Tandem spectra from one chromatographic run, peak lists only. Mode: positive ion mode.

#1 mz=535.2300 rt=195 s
Strong [above 25% of base peak]: 251.104; 307.171; 518.223; 261.087; 176.125; 333.196; 337.191; 415.146; 454.249; 211.146; 334.222; 130.052; 307.157; 390.212; 252.100; 169.138; 322.230; 437.269 | Weak [below 25%]: 229.165; 374.094; 418.338; 413.151; 146.063; 391.071; 463.218; 185.041; 208.051; 250.151

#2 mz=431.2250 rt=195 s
Strong [above 25% of base peak]: 215.141; 255.183; 255.171; 86.096; 85.033 | Weak [below 25%]: 197.127; 341.178; 256.178; 351.201; 219.064; 169.087; 169.080; 431.221; 187.082; 303.190; 175.124; 316.071; 201.125; 302.222; 207.069; 151.048; 286.071; 414.252; 185.177; 251.190; 283.072; 195.100; 129.109

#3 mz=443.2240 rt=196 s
Strong [above 25% of base peak]: 215.140 | Weak [below 25%]: 373.673; 227.186; 201.126; 86.099; 229.127; 70.063; 183.110; 145.054; 147.077; 253.103; 70.069; 145.047; 365.222; 215.112; 108.053; 265.133; 330.191; 336.167; 229.141; 268.955; 130.050; 265.148; 180.033; 200.109; 169.058; 379.161; 262.078

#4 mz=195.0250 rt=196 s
Strong [above 25% of base peak]: 164.096 | Weak [below 25%]: 136.105; 95.073; 125.968; 148.108; 152.060; 150.096; 135.049; 95.061; 136.067; 167.076; 98.069; 163.085; 123.049; 165.098; 94.065; 108.066; 165.105; 153.081; 166.052; 179.066; 96.046; 104.057; 136.085; 169.084; 80.063; 114.043; 128.063

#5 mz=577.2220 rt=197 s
Strong [above 25% of base peak]: 251.092 | Weak [below 25%]: 252.099

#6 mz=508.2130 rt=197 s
Strong [above 25% of base peak]: 251.099; 379.176; 205.094; 281.118; 491.248; 255.144; 309.155; 346.126; 232.067; 251.109; 392.754; 464.213; 180.099; 229.119; 463.129; 173.077; 329.147; 266.022; 160.071; 178.085; 491.204; 287.127; 456.506; 490.234; 278.122; 449.204; 153.102; 353.081

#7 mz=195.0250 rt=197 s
Strong [above 25% of base peak]: 164.095; 136.062 | Weak [below 25%]: 165.107; 136.072; 121.103; 165.098; 121.082; 140.054; 163.095; 134.067; 167.088; 111.098; 117.064; 148.079; 103.060; 134.009; 105.069; 115.051; 137.063; 177.099; 84.088; 135.087; 149.100; 99.007; 137.110; 175.083; 125.099; 164.066

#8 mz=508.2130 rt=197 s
Strong [above 25% of base peak]: 233.175; 401.167; 348.131; 464.260; 293.113; 246.107; 143.135; 333.069; 430.674; 363.170; 251.104; 215.149; 291.175; 389.840; 185.085; 239.139; 270.118; 160.077; 231.108; 127.091; 463.164; 215.079; 272.138; 347.171; 185.105; 377.200; 369.174; 454.219

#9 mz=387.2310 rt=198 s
Strong [above 25% of base peak]: 185.167; 171.156; 86.098; 213.165; 72.085; 72.079; 186.168 | Weak [below 25%]: 189.123; 199.143; 84.084; 199.153; 228.184; 370.130; 70.067; 240.129; 128.036; 112.110; 309.081; 146.068; 255.114; 271.078; 172.152; 215.098; 369.153; 131.089; 307.211; 387.230; 110.067

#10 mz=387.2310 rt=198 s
Strong [above 25% of base peak]: 185.168; 86.096 | Weak [below 25%]: 171.150; 213.161; 72.081; 249.086; 199.141; 186.171; 175.111; 189.122; 370.173; 129.101; 100.109; 199.104; 160.085; 156.081; 258.104; 191.043; 240.123; 325.130; 102.098; 130.065; 315.156; 138.102; 171.138; 158.038; 155.112; 352.219

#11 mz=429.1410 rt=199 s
Strong [above 25% of base peak]: 219.095; 275.101; 187.109; 275.113; 249.084; 123.083 | Weak [below 25%]: 324.163; 219.079; 356.216; 263.080; 231.119; 356.139; 114.108; 227.205; 185.167; 413.198; 181.052; 267.115; 242.044; 129.103; 351.104; 255.099; 117.081; 175.119; 177.064; 275.057; 298.053; 325.101

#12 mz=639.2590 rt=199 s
Strong [above 25% of base peak]: 596.298; 622.266; 621.262; 621.296; 445.244; 221.091; 333.190; 251.090; 515.753; 507.151 | Weak [below 25%]: 373.192; 467.723; 425.217; 221.080; 630.772; 131.094; 243.129; 580.198; 251.108; 325.164; 437.058; 455.126; 579.210; 409.168; 580.220; 441.337; 550.279; 122.029

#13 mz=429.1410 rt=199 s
Strong [above 25% of base peak]: 187.108; 275.101; 219.086; 176.074; 201.098; 219.099; 114.088; 216.044; 215.138; 147.077; 333.081; 86.098; 123.083; 127.040; 154.118; 172.076; 275.055; 187.120; 70.069; 355.123; 204.066; 197.091; 295.105; 227.183; 207.072; 107.049; 130.047; 263.146

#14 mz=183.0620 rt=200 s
Strong [above 25% of base peak]: 168.074; 115.053; 168.064; 167.067; 129.070; 140.048; 128.048 | Weak [below 25%]: 141.055; 181.082; 128.069; 142.065; 154.069; 155.062; 166.018; 155.070; 91.057; 156.083; 153.055; 97.973; 167.073; 92.058; 127.059; 119.099; 153.061; 125.990; 142.072; 164.047; 169.066

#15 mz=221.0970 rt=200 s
Strong [above 25% of base peak]: 121.040; 139.050 | Weak [below 25%]: 122.099; 121.048; 108.081; 106.067; 176.076; 115.060; 122.048; 122.090; 138.106

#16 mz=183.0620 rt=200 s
Strong [above 25% of base peak]: 115.054; 168.065; 115.059; 129.070; 167.063; 168.085; 168.072 | Weak [below 25%]: 128.057; 124.897; 169.075; 167.080; 133.070; 139.088; 141.075; 84.046; 128.075; 55.996; 142.065; 181.076; 63.029; 140.048; 120.086; 126.098; 97.974; 128.067; 142.072; 101.913; 109.048

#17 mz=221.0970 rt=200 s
Strong [above 25% of base peak]: 121.040; 139.056 | Weak [below 25%]: 122.097; 139.047; 121.099; 108.079; 132.078; 107.070; 119.070; 162.126; 121.090; 140.053; 148.110; 193.072

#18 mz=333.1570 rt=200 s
Strong [above 25% of base peak]: 315.172 | Weak [below 25%]: 316.177; 233.093; 204.983; 84.083; 129.107; 132.070; 70.064; 197.164; 169.133; 224.187; 70.070; 229.114; 86.057; 120.081; 234.106

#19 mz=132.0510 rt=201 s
Strong [above 25% of base peak]: 117.058 | Weak [below 25%]: 89.039; 77.040; 90.045; 104.053; 91.052; 91.058; 115.055; 130.060; 116.046; 103.051; 103.059

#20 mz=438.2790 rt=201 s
Strong [above 25% of base peak]: 169.135; 84.083; 129.106; 357.016; 139.082; 181.179; 265.104; 313.263 | Weak [below 25%]: 344.049; 162.092; 183.160; 183.149; 129.116; 410.314; 211.147; 353.062; 265.116; 105.008; 155.154; 120.081; 411.323; 151.038; 380.182; 199.018; 322.215; 398.118; 114.057; 172.134

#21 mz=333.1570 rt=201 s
Strong [above 25% of base peak]: 315.170 | Weak [below 25%]: 315.187; 129.103; 70.067; 233.097; 132.070; 84.080; 233.087; 316.166; 173.070; 229.119; 145.076; 316.178; 120.080; 145.085

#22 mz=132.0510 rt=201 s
Strong [above 25% of base peak]: 117.056; 91.054; 117.065 | Weak [below 25%]: 130.066; 89.040; 77.040; 102.127; 115.049; 103.062; 90.048; 116.056; 101.045; 103.053; 117.077; 115.056; 93.058; 104.059; 105.055; 105.072; 92.052; 104.054; 116.067; 103.047

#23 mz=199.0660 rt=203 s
Strong [above 25% of base peak]: 123.087; 154.069; 123.078; 106.069; 184.064; 91.057; 156.078; 106.063; 144.065; 144.079; 131.052 | Weak [below 25%]: 143.082; 72.988; 184.078; 183.061; 184.111; 108.061; 129.064; 130.065; 154.062; 155.079; 185.127; 115.050; 172.074; 197.072; 181.077; 104.023; 181.085

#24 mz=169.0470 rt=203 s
Strong [above 25% of base peak]: 115.055; 140.056 | Weak [below 25%]: 167.067; 142.066; 151.042; 126.038; 102.045; 129.058; 154.060; 129.072; 101.045; 68.999; 154.075; 167.077; 116.059; 80.051; 118.069; 154.151; 91.055; 83.087; 109.030; 86.952; 93.071; 115.079; 123.072; 141.063; 155.075; 70.066

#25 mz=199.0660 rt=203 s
Strong [above 25% of base peak]: 123.084; 106.067; 181.074 | Weak [below 25%]: 154.072; 154.061; 153.075; 116.985; 143.075; 153.067; 172.099; 72.938; 156.062; 182.103; 155.073; 183.041; 91.060; 140.053; 185.120; 130.064; 135.082; 128.068; 144.080; 184.056; 91.051; 116.976; 182.068; 106.061; 115.053

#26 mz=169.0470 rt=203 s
Strong [above 25% of base peak]: 115.055 | Weak [below 25%]: 142.062; 116.055; 127.057; 128.047; 155.068; 113.036; 96.073; 111.010; 141.055; 89.037; 116.066; 79.056; 143.058; 154.087; 111.043; 155.078; 68.994; 111.003; 141.071; 128.053

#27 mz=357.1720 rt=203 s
Strong [above 25% of base peak]: 159.080; 123.081; 103.039; 142.053; 130.049; 123.089 | Weak [below 25%]: 89.060; 114.058; 213.040; 196.134; 254.188; 159.069; 123.072; 146.070; 130.056; 213.019; 110.070; 357.167; 311.155; 272.103; 133.080; 87.041; 316.181; 107.059; 251.123; 234.984; 91.056; 105.068

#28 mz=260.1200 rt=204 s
Strong [above 25% of base peak]: 114.096; 114.089; 245.148; 214.146 | Weak [below 25%]: 155.113; 245.135; 246.154; 214.166; 135.119; 187.097; 70.068; 97.090; 219.118; 201.120; 115.076; 158.096; 140.029; 219.128; 89.045; 146.064; 178.090; 201.104; 187.089; 155.105; 162.096; 175.030; 140.076; 215.079

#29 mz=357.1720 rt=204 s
Strong [above 25% of base peak]: 159.078; 103.040; 123.082; 210.151; 114.054; 133.090; 114.062; 89.063; 123.088; 196.140 | Weak [below 25%]: 130.056; 142.053; 123.076; 116.071; 259.035; 158.098; 284.121; 130.047; 87.047; 137.097; 133.082; 196.129; 177.133; 131.077; 103.081; 81.072; 87.041; 181.123

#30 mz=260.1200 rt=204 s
Strong [above 25% of base peak]: 114.096; 245.143; 115.098; 114.087 | Weak [below 25%]: 214.145; 246.142; 83.093; 173.076; 162.091; 170.065; 243.095; 202.077; 79.055; 123.085; 132.107; 187.091; 160.105; 198.095; 202.118; 204.060; 201.101; 244.138; 202.065; 174.066; 146.062; 244.107; 96.076; 228.172

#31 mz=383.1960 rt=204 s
Strong [above 25% of base peak]: 127.089; 155.082; 322.081 | Weak [below 25%]: 86.099; 263.075; 237.067; 365.234; 340.093; 203.098; 281.091; 176.138; 325.065; 262.065; 267.112; 294.092; 277.017; 70.068; 225.154; 365.152; 114.103; 289.136; 192.105; 156.082; 96.090; 116.137; 295.092; 298.152; 323.093

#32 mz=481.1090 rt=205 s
Strong [above 25% of base peak]: 437.140 | Weak [below 25%]: 227.054; 419.131; 438.148; 73.035; 377.128; 232.069; 251.142; 320.187; 186.047; 284.090; 420.149; 282.108; 193.085; 419.208; 233.084; 307.140; 161.077; 136.075; 215.141; 309.126; 312.118; 326.137; 371.220; 401.147; 93.068; 149.118; 157.104

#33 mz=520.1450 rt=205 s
Strong [above 25% of base peak]: 207.065; 207.080 | Weak [below 25%]: 175.045; 208.070; 184.994; 410.251; 177.057; 471.302; 149.049; 169.060; 176.088; 175.037; 250.098; 329.194; 363.043; 459.138; 226.063; 398.140; 291.117; 299.084; 201.098; 480.186; 85.090; 371.110; 158.095

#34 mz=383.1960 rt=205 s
Strong [above 25% of base peak]: 127.087; 155.080 | Weak [below 25%]: 116.071; 368.086; 143.108; 239.126; 297.061; 350.091; 265.059; 262.069; 264.135; 322.180; 114.061; 143.094; 161.107; 279.989; 351.100; 324.167; 128.072; 154.152; 295.171; 116.078; 240.085; 368.243; 143.029; 168.038; 195.079; 314.197

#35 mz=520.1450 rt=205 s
Strong [above 25% of base peak]: 207.067; 177.058; 175.040 | Weak [below 25%]: 258.113; 208.071; 191.073; 402.173; 86.101; 208.059; 331.125; 264.061; 288.133; 359.192; 240.104; 192.041; 249.012; 234.133; 376.221; 386.133; 265.102; 249.004; 261.127; 430.102; 383.154; 249.057; 134.046; 208.084; 225.079

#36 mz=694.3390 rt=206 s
Strong [above 25% of base peak]: 600.704; 688.370; 513.201; 127.044; 366.191; 645.325; 513.221; 243.092; 398.148; 661.002; 342.139; 371.133; 564.208; 545.351; 623.292; 632.154; 462.161; 528.203; 449.134; 604.709; 510.532; 636.996 | Weak [below 25%]: 518.681; 572.217; 474.107; 651.203; 690.239; 636.655

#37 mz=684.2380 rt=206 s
Strong [above 25% of base peak]: 343.121 | Weak [below 25%]: 316.113; 344.123; 646.000; 640.350; 631.001; 331.138; 522.204; 684.244; 316.099; 340.162; 612.304; 679.006; 127.038; 679.347; 602.986

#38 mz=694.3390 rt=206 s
Strong [above 25% of base peak]: 694.345; 677.259; 541.260; 532.220; 282.075; 210.090; 522.251; 628.813; 404.132; 319.094; 319.691; 470.141; 659.287; 677.236; 283.060; 337.188 | Weak [below 25%]: 194.128; 244.064; 457.488; 249.175; 532.253; 311.061; 565.789; 597.183; 603.137; 587.302; 484.145; 133.049

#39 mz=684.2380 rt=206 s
Strong [above 25% of base peak]: 343.120 | Weak [below 25%]: 316.105; 344.119; 316.116; 679.027; 280.130; 427.212

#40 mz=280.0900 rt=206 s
Strong [above 25% of base peak]: 202.053; 120.007; 120.085; 201.056; 109.080; 150.092; 216.100; 127.058; 120.018; 103.062 | Weak [below 25%]: 223.100; 201.048; 135.091; 192.108; 147.086; 121.088; 106.066; 170.104; 95.086; 244.109; 263.189; 192.119; 121.081; 107.083; 148.087; 190.164; 95.093; 162.093

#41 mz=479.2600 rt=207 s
Strong [above 25% of base peak]: 116.077; 225.079; 427.189; 328.138; 192.069; 329.136; 213.134; 304.146; 421.152; 423.743; 433.217; 401.203; 261.094; 242.072; 302.144; 269.158; 462.201; 333.092; 182.057; 235.145; 227.147; 335.109; 317.120; 418.069; 462.283; 97.030; 428.014; 134.048

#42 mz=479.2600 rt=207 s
Strong [above 25% of base peak]: 225.083; 461.132; 462.252; 175.120; 462.194; 411.150; 231.157; 378.411; 435.177; 419.225; 133.108; 127.051; 310.200; 235.060; 263.142; 291.109; 303.141; 253.102; 422.218; 191.078; 262.099; 317.113; 147.076; 387.106; 242.116; 298.110; 351.258; 435.223

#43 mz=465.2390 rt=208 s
Strong [above 25% of base peak]: 224.094; 344.070; 176.069; 177.078; 344.081; 393.264; 145.054; 394.245; 303.138; 295.182; 448.288; 383.130; 86.097; 326.215; 189.087; 70.068; 130.048; 127.079; 150.070; 196.068; 273.161; 243.115 | Weak [below 25%]: 116.072; 185.094; 303.154; 347.191; 128.074; 449.227

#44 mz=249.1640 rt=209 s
Strong [above 25% of base peak]: 150.091; 150.100; 219.074; 219.085 | Weak [below 25%]: 134.100; 122.092; 190.094; 107.075; 190.127; 242.067; 122.098; 172.123; 147.067; 232.182; 108.048; 167.086; 127.093; 135.105; 121.087; 179.120; 231.151; 175.058; 176.113; 204.129; 151.094; 175.148; 151.042; 162.121

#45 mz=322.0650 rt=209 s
Strong [above 25% of base peak]: 146.059; 174.057; 128.053; 120.082; 305.202 | Weak [below 25%]: 148.037; 304.192; 129.107; 128.046; 167.089; 175.062; 133.057; 127.072; 141.046; 266.090; 173.069; 156.048; 121.084; 134.104; 83.066; 96.071; 247.098; 293.193; 186.060; 264.162; 211.073; 186.098; 304.085

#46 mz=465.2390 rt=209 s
Strong [above 25% of base peak]: 344.070; 375.237; 181.055; 406.236; 303.086; 183.070; 124.046; 245.121; 222.076; 177.069; 465.243; 394.232; 197.077; 176.066; 302.145; 224.091; 344.087; 364.195; 176.080 | Weak [below 25%]: 379.118; 224.104; 174.078; 448.260; 258.146; 279.104; 379.133; 447.273; 283.074

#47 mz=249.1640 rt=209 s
Strong [above 25% of base peak]: 219.075; 150.096; 135.111; 150.085; 175.138; 167.086 | Weak [below 25%]: 151.096; 148.092; 203.156; 79.054; 122.104; 147.077; 129.070; 138.033; 123.044; 161.058; 232.139; 105.041; 204.075; 151.089; 156.983; 107.086; 135.104; 143.051; 121.077; 190.118; 208.105; 160.111

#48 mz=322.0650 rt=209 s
Strong [above 25% of base peak]: 146.061; 120.084; 174.054; 128.049; 146.069; 129.101 | Weak [below 25%]: 151.057; 156.047; 128.057; 72.085; 130.065; 107.052; 210.091; 136.084; 195.122; 110.074; 133.054; 216.181; 305.194; 190.161; 241.025; 132.046; 131.083; 69.073; 132.040; 130.056; 112.091; 175.057

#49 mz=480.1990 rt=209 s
Strong [above 25% of base peak]: 225.078 | Weak [below 25%]: 226.087; 463.254; 480.198; 142.089; 237.898; 361.056; 436.227; 207.111; 279.094; 235.112; 136.081; 287.129; 226.096; 139.081; 332.209; 266.137; 156.080; 224.096; 123.078; 199.069; 221.079; 378.205; 169.132; 352.216; 137.075; 226.074; 363.132

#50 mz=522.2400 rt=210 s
Strong [above 25% of base peak]: 522.233; 285.128; 156.086; 240.101; 457.160; 445.163; 481.109; 232.092; 225.110; 376.200; 495.957 | Weak [below 25%]: 86.098; 343.126; 360.177; 184.073; 320.739; 329.104; 249.119; 265.144; 296.017; 463.161; 211.090; 321.116; 326.081; 368.218; 262.143; 417.165; 297.134

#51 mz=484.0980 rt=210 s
Strong [above 25% of base peak]: 176.070; 340.263; 306.170; 227.181; 114.087; 227.167; 241.159; 305.166; 114.100 | Weak [below 25%]: 131.131; 187.073; 245.214; 341.240; 321.146; 337.130; 226.167; 244.196; 306.184; 336.232; 289.114; 275.120; 335.128; 224.122; 95.061; 154.057; 271.141; 340.247; 244.017

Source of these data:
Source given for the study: cover crops
Preparation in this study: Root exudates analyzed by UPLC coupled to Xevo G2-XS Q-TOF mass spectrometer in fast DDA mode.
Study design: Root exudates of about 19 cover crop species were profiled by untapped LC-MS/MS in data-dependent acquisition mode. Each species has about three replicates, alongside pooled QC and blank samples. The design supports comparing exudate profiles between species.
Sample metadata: material: root exudate
Dataset: CoverCrop RootExudates LCMS/MS DDA
